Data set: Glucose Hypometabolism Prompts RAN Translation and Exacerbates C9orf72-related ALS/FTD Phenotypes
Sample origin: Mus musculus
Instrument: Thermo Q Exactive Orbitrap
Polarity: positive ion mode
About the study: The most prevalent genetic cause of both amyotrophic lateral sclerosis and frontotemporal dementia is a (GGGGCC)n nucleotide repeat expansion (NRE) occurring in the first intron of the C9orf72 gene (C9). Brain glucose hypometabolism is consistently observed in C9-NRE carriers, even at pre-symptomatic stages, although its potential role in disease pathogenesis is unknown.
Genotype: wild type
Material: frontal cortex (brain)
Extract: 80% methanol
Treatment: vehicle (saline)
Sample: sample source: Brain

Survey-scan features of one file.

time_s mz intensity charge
787 624.093 3.3e4 -
787 315.157 3.1e4 -
787 212.081 2.6e4 -
787 554.076 2.3e4 -
787 930.116 2.1e4 -
787 290.079 2.1e4 -
788 709.790 1.0e5 -
788 190.156 7.5e4 -
788 323.090 6.8e4 -
788 225.015 6.4e4 -
788 366.095 5.9e4 -
788 262.050 5.7e4 -
788 621.568 4.9e4 -
788 212.105 4.7e4 -
788 417.160 4.2e4 -
788 665.037 2.7e4 -
788 140.010 2.5e4 -
788 214.144 2.2e4 -
788 131.089 2.2e4 -
789 405.008 3.7e5 1
789 422.034 3.5e5 1
789 710.077 1.1e5 -
789 283.018 1.0e5 -
789 191.066 8.9e4 -
789 538.082 8.5e4 -
789 178.992 6.0e4 -
789 212.084 5.3e4 -
789 290.268 4.8e4 -
789 828.421 4.6e4 -
789 710.506 3.2e4 -
789 306.074 2.9e4 -
789 213.047 2.6e4 -
789 225.071 2.3e4 -
789 193.133 2.2e4 -
790 359.084 2.6e5 1
790 589.042 1.3e5 1
790 334.123 6.1e4 -
790 190.097 5.6e4 -
790 567.060 4.6e4 -
790 213.094 3.9e4 -
790 215.094 3.3e4 -
790 302.062 3.3e4 -
790 611.024 3.1e4 -
790 198.075 2.9e4 -
790 828.589 2.8e4 -
790 252.107 2.7e4 -
790 205.154 2.7e4 -
790 149.080 2.5e4 -
790 194.102 2.4e4 -
790 351.067 2.3e4 -
790 710.649 2.2e4 -
792 131.162 1.8e5 -
792 126.066 4.4e4 -
792 621.317 4.2e4 -
792 163.139 3.7e4 -
792 621.694 2.3e4 -
793 170.092 5.7e4 -
793 205.081 2.5e4 -
794 180.086 5.5e4 -
794 130.061 2.2e4 -
795 248.087 3.9e4 -
797 744.080 5.9e4 1
797 147.112 2.7e4 -
798 199.107 2.7e4 -
798 231.133 2.6e4 -
798 147.983 2.2e4 -
799 508.001 1.4e5 1
799 278.099 8.7e4 -
799 260.076 6.7e4 -
799 621.192 4.1e4 -
799 419.042 2.8e4 -
799 167.048 2.2e4 -
800 488.189 9.4e4 1
800 321.066 3.7e4 -
800 214.070 3.6e4 -
800 315.057 3.0e4 -
800 106.045 2.1e4 -
800 140.001 2.1e4 -
800 828.587 2.1e4 -
802 270.147 3.4e4 -
802 153.077 2.9e4 -
803 320.108 4.9e4 -
803 288.047 2.9e4 -
804 214.179 3.3e4 -
804 189.098 2.9e4 -
806 212.086 3.0e4 -
806 149.059 2.1e4 -
807 305.000 3.3e4 -
807 191.113 3.3e4 -
807 290.097 2.3e4 -
808 263.086 3.0e5 1
808 285.068 2.7e4 -
810 402.976 2.1e4 -
812 307.082 2.7e5 2
812 635.139 1.1e5 1
812 375.113 7.9e4 -
813 746.096 4.8e4 -
813 176.037 4.7e4 -
815 306.092 5.1e4 -
816 274.013 4.2e4 -
